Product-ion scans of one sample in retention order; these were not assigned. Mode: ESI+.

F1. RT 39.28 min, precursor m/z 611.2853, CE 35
593.270:41 579.279:90 578.267:330 450.228:181 449.225:981 448.242:359 437.207:123 436.167:59 399.317:190 398.247:999 397.257:417 369.238:106 368.256:54 366.211:104 365.173:53 237.272:38 236.137:55 196.180:55 195.063:137

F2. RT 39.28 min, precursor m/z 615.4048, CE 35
597.427:451 579.558:59 557.475:59 541.297:34 523.361:999 509.419:73 505.329:90 483.660:32 457.335:35 429.319:50 389.311:61 373.102:43 289.324:31 287.179:44 249.110:30 247.240:36 233.278:31 221.138:127

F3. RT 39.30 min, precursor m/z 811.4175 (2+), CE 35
1223.620:35 1222.552:79 1221.517:124 1166.565:59 1165.601:152 1164.449:263 1066.573:90 1065.590:90 995.482:41 994.381:68 801.774:80 794.099:88 793.239:105 789.208:80 788.102:278 737.930:56 737.033:999 736.303:929 727.939:95 723.427:44 722.633:234 680.536:490 679.791:450 667.023:65 666.082:184 538.238:32 456.172:33 308.321:42

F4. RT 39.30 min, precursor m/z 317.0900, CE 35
314.046:49 309.329:97 305.304:68 302.103:73 299.199:200 298.347:842 292.022:93 289.160:226 280.211:184 276.292:135 274.092:138 272.945:521 271.219:393 263.268:77 262.185:76 261.100:999 253.146:181 245.109:128 242.994:98 226.903:299 201.131:55 169.221:59 168.077:70 163.138:83 161.988:90 130.943:550 129.115:85 113.129:82

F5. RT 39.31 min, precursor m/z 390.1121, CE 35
381.270:72 375.883:310 375.125:236 374.416:131 372.163:804 371.120:83 364.258:138 362.288:314 357.188:236 351.126:142 349.082:437 345.997:126 344.177:175 343.269:79 337.111:80 333.261:111 332.354:148 330.145:72 326.650:149 321.981:343 308.025:999 294.267:124 267.156:148 249.017:73 230.116:72 165.105:206 164.105:225 148.152:87

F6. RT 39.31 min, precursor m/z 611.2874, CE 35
593.280:48 592.191:40 579.238:86 578.304:325 450.262:181 449.214:999 448.201:408 438.116:35 437.146:131 436.243:80 414.332:30 399.225:211 398.234:985 397.261:398 369.186:113 368.266:55 367.284:50 366.232:115 365.258:63 337.280:31 237.295:39 236.233:45 196.185:63 195.117:145

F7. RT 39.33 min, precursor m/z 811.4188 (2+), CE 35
1222.650:39 1221.567:62 1166.611:38 1165.612:95 1164.526:172 1066.610:56 1065.471:72 994.474:42 801.708:39 794.123:44 793.220:60 788.542:121 787.790:88 737.456:148 736.592:999 727.695:38 723.306:62 722.412:63 681.490:35 680.515:296 679.789:249 666.045:154 308.280:30

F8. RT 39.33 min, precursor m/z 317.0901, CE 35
308.929:146 308.068:84 303.034:51 302.239:35 298.279:527 295.774:65 294.184:52 288.346:98 287.249:60 281.282:44 280.126:142 276.321:61 274.004:122 272.979:164 271.222:130 262.192:138 260.991:473 253.031:128 252.162:31 226.922:652 217.092:40 209.010:40 169.018:42 163.182:41 131.097:999 112.992:282

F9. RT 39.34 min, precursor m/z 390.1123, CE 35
381.344:124 380.711:509 376.057:78 374.952:223 373.155:167 372.303:766 371.423:205 370.159:227 362.044:190 349.127:433 345.356:128 344.387:387 341.394:111 334.031:84 322.304:190 317.266:74 307.945:999 302.193:68 301.066:129 299.355:94 293.133:67 282.271:118 252.301:70 219.119:77 189.077:72 165.010:177 164.133:213 149.937:65

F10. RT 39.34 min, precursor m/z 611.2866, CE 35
593.287:46 579.220:106 578.192:350 450.240:213 449.199:999 448.180:451 438.237:38 437.214:108 436.422:80 399.201:219 398.237:943 397.228:422 369.210:76 368.284:61 367.248:39 366.246:117 365.310:61 237.220:39 236.163:56 196.176:70 195.093:120

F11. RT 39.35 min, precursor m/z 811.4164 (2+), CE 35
1222.508:39 1221.628:62 1166.575:36 1165.505:100 1164.589:175 1066.481:42 1065.496:79 994.555:41 801.691:66 794.050:42 793.168:76 788.606:96 787.904:115 737.488:186 736.568:999 728.184:45 723.627:31 722.607:138 681.075:79 680.120:530 666.537:67 665.887:78

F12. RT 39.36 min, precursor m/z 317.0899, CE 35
309.287:122 307.672:158 299.245:301 298.295:587 295.351:92 289.158:50 288.242:100 280.310:218 279.115:96 271.019:83 262.063:125 261.096:556 256.268:51 252.799:69 250.058:56 242.790:59 242.003:54 226.968:752 212.220:78 194.799:49 177.093:63 163.083:53 150.973:56 135.015:60 131.112:999 129.024:135 115.113:110 113.132:185

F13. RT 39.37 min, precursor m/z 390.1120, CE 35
380.059:127 375.989:113 375.098:328 374.404:188 372.305:927 371.378:860 368.260:133 363.219:167 361.138:118 353.944:211 349.082:340 348.366:183 346.220:97 344.268:251 335.003:107 332.922:201 330.049:245 322.090:212 311.106:127 307.925:999 290.013:104 277.228:98 237.161:109 207.094:124 206.245:105 193.225:126 165.015:334 147.117:98

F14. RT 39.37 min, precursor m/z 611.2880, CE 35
593.279:71 592.337:32 579.232:86 578.299:310 577.642:40 450.301:209 449.210:999 448.216:413 437.182:117 436.287:80 399.298:187 398.242:926 397.193:384 369.239:96 368.132:51 366.195:109 365.184:52 236.111:57 196.135:58 195.051:149 174.136:31

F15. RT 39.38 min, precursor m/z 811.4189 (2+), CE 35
1222.581:82 1221.555:88 1165.512:160 1164.504:224 1066.459:99 1065.511:127 995.524:40 994.423:57 802.514:51 801.672:136 794.135:56 793.305:116 789.201:113 788.126:219 737.864:71 737.015:999 736.311:799 727.815:55 723.538:36 722.614:163 681.138:172 680.165:730 666.978:35 666.135:229 555.309:37 421.233:31 308.254:41

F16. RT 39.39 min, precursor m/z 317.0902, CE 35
310.037:45 308.699:132 299.271:83 298.183:268 294.805:50 288.313:56 281.164:39 278.987:68 275.991:44 272.988:70 271.235:125 262.085:45 260.854:215 253.152:39 243.897:33 227.024:404 217.047:45 203.030:47 195.064:120 168.908:81 163.035:83 136.956:112 131.119:999 128.927:74 119.973:54 115.120:62 113.135:225

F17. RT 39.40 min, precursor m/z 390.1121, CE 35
383.072:58 380.931:108 376.229:126 374.947:70 372.350:246 369.280:76 367.778:177 363.911:48 362.323:193 359.958:81 352.685:97 349.210:174 348.362:67 346.121:120 345.368:173 344.312:115 335.147:90 334.134:59 333.134:86 331.138:134 329.106:67 325.266:53 308.070:999 305.237:124 297.676:90 222.209:58 165.062:257 164.052:99

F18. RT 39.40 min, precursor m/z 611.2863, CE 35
593.297:44 592.266:52 579.315:112 578.216:344 450.292:222 449.215:999 448.201:409 437.209:148 436.178:52 435.199:36 399.317:159 398.245:993 397.248:382 369.185:92 368.183:51 366.296:118 365.232:64 236.200:56 196.193:55 195.223:168

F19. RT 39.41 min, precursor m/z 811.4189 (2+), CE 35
1222.554:51 1221.572:57 1166.602:36 1165.538:105 1164.568:163 1066.510:33 1065.511:82 802.097:61 793.561:82 792.862:33 789.041:51 788.129:151 737.511:211 736.586:999 727.680:54 722.627:122 680.935:89 680.069:515 667.016:34 666.105:149

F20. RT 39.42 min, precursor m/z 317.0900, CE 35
308.721:88 298.826:30 298.063:246 281.333:31 280.256:76 279.058:52 276.071:40 275.223:40 274.060:40 273.055:181 271.197:58 270.319:44 262.099:69 260.997:239 259.035:76 227.034:565 195.072:31 175.101:47 162.945:60 131.149:999 129.002:60 113.121:177 111.043:31 100.897:68

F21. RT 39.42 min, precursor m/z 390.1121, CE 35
380.990:81 377.717:106 376.128:105 374.892:315 373.214:213 372.316:779 371.293:849 363.939:93 363.134:119 360.919:106 359.844:134 352.816:103 349.193:139 348.327:106 346.413:240 344.234:225 337.985:176 335.110:198 322.000:226 320.874:112 308.058:999 292.026:115 260.174:164 179.950:97 164.999:229 164.164:295 134.979:159 120.135:119

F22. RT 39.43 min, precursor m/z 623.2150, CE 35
607.391:135 605.210:317 600.064:52 595.245:57 591.403:321 590.240:93 587.100:57 578.022:46 576.993:315 558.644:88 545.392:65 510.702:122 462.411:101 448.009:141 413.294:112 412.317:58 411.303:999 409.479:47 401.905:46 397.196:61 379.300:131 368.657:62 366.293:64 357.121:60 356.279:79 355.050:64 340.166:57 195.120:195

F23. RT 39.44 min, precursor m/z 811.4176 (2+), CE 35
1222.641:39 1221.536:56 1166.635:31 1165.563:105 1164.503:149 1066.517:40 1065.501:69 994.424:34 801.623:65 793.684:90 792.818:30 788.088:189 737.508:206 736.584:999 727.724:46 723.538:40 722.573:127 681.009:107 680.069:461 666.565:77 665.758:48

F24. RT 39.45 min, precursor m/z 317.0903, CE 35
308.350:47 302.161:38 298.973:70 298.211:239 297.069:59 294.052:31 289.323:55 288.331:36 287.045:34 279.008:50 273.159:59 270.969:83 262.195:49 261.217:111 250.005:45 226.902:541 223.182:32 194.928:54 193.178:36 177.111:60 169.033:58 161.190:55 151.142:121 137.028:48 131.136:999 129.089:61 115.081:51 113.093:188

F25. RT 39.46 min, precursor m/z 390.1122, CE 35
381.975:262 380.746:200 375.961:312 374.986:236 373.998:231 373.105:141 372.288:626 371.340:305 369.258:104 359.994:103 359.146:119 358.321:165 353.729:280 350.904:130 348.925:519 345.711:316 344.249:257 343.177:371 335.129:136 334.297:293 332.065:139 331.115:324 321.363:616 309.020:168 308.030:999 281.190:113 219.207:116 165.102:186

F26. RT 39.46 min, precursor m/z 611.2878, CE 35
593.345:42 592.327:31 579.360:75 578.243:309 450.272:177 449.160:999 448.167:413 438.221:31 437.171:111 436.235:72 399.283:171 398.263:906 397.215:442 369.236:75 368.205:42 367.317:38 366.234:96 365.316:48 237.209:41 236.140:60 196.142:50 195.083:111

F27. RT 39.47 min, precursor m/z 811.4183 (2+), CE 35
1222.501:52 1221.510:39 1165.539:91 1164.538:145 1066.497:42 1065.457:60 994.468:40 801.769:49 793.172:61 789.053:37 788.191:163 737.471:150 736.595:999 727.823:44 723.082:65 722.337:66 680.957:101 680.081:434 666.480:72 665.801:61

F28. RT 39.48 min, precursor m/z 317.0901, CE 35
309.007:172 308.115:213 303.055:181 300.254:103 299.141:339 298.226:560 288.237:49 280.344:95 279.266:58 275.832:134 274.330:101 273.085:131 271.108:156 268.139:145 262.920:54 262.150:120 260.945:490 253.099:170 250.266:49 233.276:50 226.957:844 219.261:65 205.157:68 190.041:72 187.129:93 148.011:50 131.130:999 113.066:111

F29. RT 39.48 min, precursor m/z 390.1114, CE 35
387.284:40 381.312:159 375.828:50 372.258:381 371.320:177 367.788:199 366.227:44 360.005:87 349.304:196 345.001:42 344.076:258 343.243:37 341.053:42 337.350:50 334.094:136 323.971:32 322.070:323 317.176:62 307.986:999 301.227:47 298.134:330 276.304:104 252.065:46 205.139:48 164.171:54 139.114:45

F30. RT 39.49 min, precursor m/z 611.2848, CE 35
593.272:46 579.287:85 578.249:315 450.251:178 449.244:960 448.224:442 437.172:124 436.182:66 399.201:183 398.249:999 397.257:464 369.232:98 368.198:58 367.347:34 366.257:114 365.315:57 237.247:43 236.096:52 196.145:58 195.072:123

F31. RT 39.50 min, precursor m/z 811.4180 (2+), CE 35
1222.626:41 1221.521:59 1166.526:30 1165.513:100 1164.505:151 1066.551:38 1065.482:78 994.466:35 801.608:74 794.031:51 793.168:68 788.959:40 788.098:137 737.538:136 736.591:999 727.588:30 723.575:35 722.598:111 681.064:66 680.133:450 666.562:57 665.840:69

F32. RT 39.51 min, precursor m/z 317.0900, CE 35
309.175:108 303.897:125 299.126:365 298.207:653 294.160:97 289.281:108 287.178:76 284.351:77 281.243:107 280.150:221 276.322:198 274.191:219 271.196:332 263.940:67 262.049:242 261.026:814 259.266:127 235.128:122 226.909:492 209.099:72 173.152:83 151.030:189 137.131:67 133.173:131 131.137:999 129.028:157 122.937:68 113.062:176

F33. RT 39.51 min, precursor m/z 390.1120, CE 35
376.018:580 375.032:584 372.348:895 371.151:414 361.932:165 358.351:161 354.962:104 351.231:116 349.251:293 348.104:100 345.891:304 342.829:249 335.003:160 333.992:228 332.333:96 331.128:277 328.745:220 327.700:105 325.301:89 314.335:105 307.857:999 302.134:141 298.317:357 252.285:155 197.132:189 165.166:175 137.092:213 132.113:117

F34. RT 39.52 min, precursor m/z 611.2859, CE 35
593.210:32 579.265:115 578.189:358 450.299:204 449.218:999 448.166:454 438.233:31 437.121:162 436.203:61 435.358:34 399.227:227 398.217:963 397.232:381 369.206:102 368.173:44 367.234:38 366.233:125 365.234:59 237.136:33 236.124:69 196.121:71 195.081:125

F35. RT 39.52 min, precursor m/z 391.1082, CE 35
382.176:98 375.953:271 374.895:599 373.296:728 372.377:999 366.051:96 363.066:373 356.972:103 355.373:182 349.781:134 348.101:168 347.032:96 344.795:292 341.355:353 336.020:115 334.708:126 333.742:444 324.936:94 322.985:105 317.369:100 301.292:155 291.070:125 286.026:165 265.197:157 206.891:134 165.989:134 165.128:110 149.175:114

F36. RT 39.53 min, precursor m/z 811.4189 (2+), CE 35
1222.601:60 1221.579:97 1166.600:56 1165.510:145 1164.497:271 1066.540:53 1065.516:109 994.479:51 801.711:102 793.745:112 792.890:48 789.028:87 788.076:292 780.278:31 737.893:88 737.024:999 736.401:985 727.654:62 723.662:45 722.639:179 680.968:152 680.086:783 671.048:39 666.495:135 665.784:119 538.359:34 456.180:33 308.176:35

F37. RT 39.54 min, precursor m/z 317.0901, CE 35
308.898:190 299.295:363 294.723:119 289.764:96 279.253:387 275.062:106 273.997:326 273.015:366 271.091:312 270.153:142 262.085:477 260.964:999 257.942:96 257.271:108 255.303:87 253.158:120 246.142:147 241.018:163 227.030:393 222.897:176 211.927:93 204.996:97 195.121:189 175.143:172 162.859:193 130.990:769 121.117:83 113.065:205

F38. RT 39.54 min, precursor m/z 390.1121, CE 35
379.035:49 376.020:128 374.826:252 362.939:65 362.156:50 359.190:55 358.300:51 354.280:164 353.245:136 351.111:96 349.159:146 344.103:115 340.982:101 335.154:50 333.867:141 332.113:225 322.033:81 308.024:999 304.764:47 302.254:61 298.309:506 291.293:63 283.070:67 278.186:106 255.083:56 209.097:58 165.165:223 163.987:62

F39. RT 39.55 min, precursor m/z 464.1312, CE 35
454.741:186 452.744:130 446.440:810 445.726:999 437.981:118 436.465:112 434.208:147 428.007:213 423.025:690 422.137:623 420.260:214 411.242:100 404.675:98 403.899:162 401.014:170 391.006:178 371.801:96 351.976:127 351.036:96 288.179:115 281.092:264 239.273:107 235.220:98 210.969:305 209.144:377 195.085:706 194.119:436 192.902:562

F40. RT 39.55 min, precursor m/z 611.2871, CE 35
593.336:63 592.282:31 579.287:85 578.263:314 450.245:192 449.211:960 448.198:403 437.201:126 436.223:78 399.288:166 398.240:999 397.227:425 369.232:82 368.181:65 366.240:103 365.266:59 237.123:32 236.088:62 196.115:65 195.098:137

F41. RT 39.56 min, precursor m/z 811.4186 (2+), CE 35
1222.632:43 1221.628:69 1166.563:33 1165.587:99 1164.531:146 1066.561:33 1065.451:81 994.440:42 801.739:55 794.116:42 793.182:67 788.920:47 788.159:167 737.508:132 736.601:999 727.726:49 723.115:89 722.422:66 681.025:100 680.078:469 666.098:125 308.263:31

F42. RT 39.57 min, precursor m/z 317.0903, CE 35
309.329:118 302.291:206 301.036:112 299.346:236 289.335:98 288.195:115 281.138:89 280.153:314 279.207:154 274.013:251 272.992:253 271.066:82 262.859:61 262.105:178 261.027:999 253.215:157 241.285:89 233.096:75 226.855:140 219.037:95 211.267:57 205.126:65 203.201:62 163.143:103 135.091:132 131.136:88 129.053:64 107.115:62

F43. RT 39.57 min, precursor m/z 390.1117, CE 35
385.815:60 385.167:89 376.037:79 374.939:209 373.102:56 372.247:999 371.344:386 362.162:103 360.000:104 358.884:76 353.385:123 349.079:303 346.146:105 343.157:60 342.203:342 336.291:64 333.167:80 331.324:113 313.130:59 308.010:731 295.331:76 277.101:106 251.184:63 178.028:66 166.113:170 165.104:353 164.070:129 137.130:139

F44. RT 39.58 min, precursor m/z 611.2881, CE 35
593.321:48 592.278:40 579.300:69 578.229:306 450.245:170 449.286:967 448.347:498 437.150:119 436.254:66 399.323:176 398.298:999 397.254:420 369.333:104 368.305:62 367.297:31 366.240:117 365.215:48 236.229:49 196.146:73 195.093:117

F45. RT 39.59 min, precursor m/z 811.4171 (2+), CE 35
1222.607:48 1221.602:59 1166.529:42 1165.529:110 1164.502:185 1066.490:51 1065.454:97 994.352:43 801.723:71 794.014:47 793.133:88 788.875:36 788.044:183 737.495:193 736.567:999 727.709:43 723.633:36 722.649:151 680.541:278 679.834:305 666.054:124 308.206:31

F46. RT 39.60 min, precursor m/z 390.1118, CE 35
385.920:63 382.408:133 380.707:165 376.167:173 375.183:212 373.165:80 372.214:517 371.264:318 362.052:135 359.096:187 349.338:118 348.390:135 344.275:196 343.190:174 333.993:182 333.348:145 330.323:108 320.202:63 311.791:59 310.061:115 308.100:999 306.043:118 298.355:563 224.148:102 165.093:129 164.164:167 147.157:68 137.115:75

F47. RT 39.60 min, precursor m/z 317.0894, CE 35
314.846:54 309.158:484 308.340:134 307.171:46 302.125:148 299.087:409 298.321:999 296.804:75 289.149:100 281.318:53 279.977:125 279.012:74 274.181:322 272.990:237 263.910:55 263.187:62 260.972:515 257.097:48 253.946:122 253.142:131 243.214:66 227.015:116 205.177:127 185.881:52 179.218:79 174.089:44 134.136:54 131.138:73

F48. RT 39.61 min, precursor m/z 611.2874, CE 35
593.297:39 592.294:35 579.256:95 578.294:320 577.647:32 450.339:204 449.253:999 448.217:400 437.166:106 436.242:61 435.250:32 399.260:188 398.248:939 397.275:416 369.227:103 368.403:73 366.283:106 365.243:43 237.281:37 236.248:54 196.123:67 195.077:118

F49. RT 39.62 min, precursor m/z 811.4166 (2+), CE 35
1222.660:35 1221.618:60 1165.552:103 1164.512:145 1066.526:35 1065.501:61 994.518:34 801.695:64 794.019:39 793.148:67 789.008:45 788.088:160 737.552:158 736.611:999 727.709:36 722.664:126 680.558:279 679.779:230 666.053:109

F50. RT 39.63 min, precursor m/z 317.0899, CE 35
310.285:157 307.031:90 302.144:71 299.264:377 296.948:161 291.800:97 290.827:55 289.705:163 285.183:77 280.171:217 271.195:218 270.235:61 262.848:119 262.192:269 261.074:999 253.154:233 250.902:54 249.201:63 242.977:79 242.284:58 231.754:52 227.090:213 193.244:197 189.164:136 160.192:97 145.185:79 137.023:220 131.023:258

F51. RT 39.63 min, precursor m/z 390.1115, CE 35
376.107:103 375.107:194 372.945:103 372.269:999 371.364:440 368.188:93 362.427:100 360.663:120 358.166:173 351.011:88 349.882:103 349.020:108 347.003:142 344.149:401 335.365:234 334.123:81 331.812:99 330.843:96 327.677:84 326.050:211 321.758:346 318.211:121 308.045:449 306.990:107 290.321:119 227.150:107 165.086:420 164.141:215

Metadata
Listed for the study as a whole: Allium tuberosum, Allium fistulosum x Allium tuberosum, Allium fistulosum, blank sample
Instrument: LTQ-FT (Thermo Fisher Scientific)
Run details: cultivar: Nissatonegi; organism: Allium fistulosum; tissue: leaf
Dataset: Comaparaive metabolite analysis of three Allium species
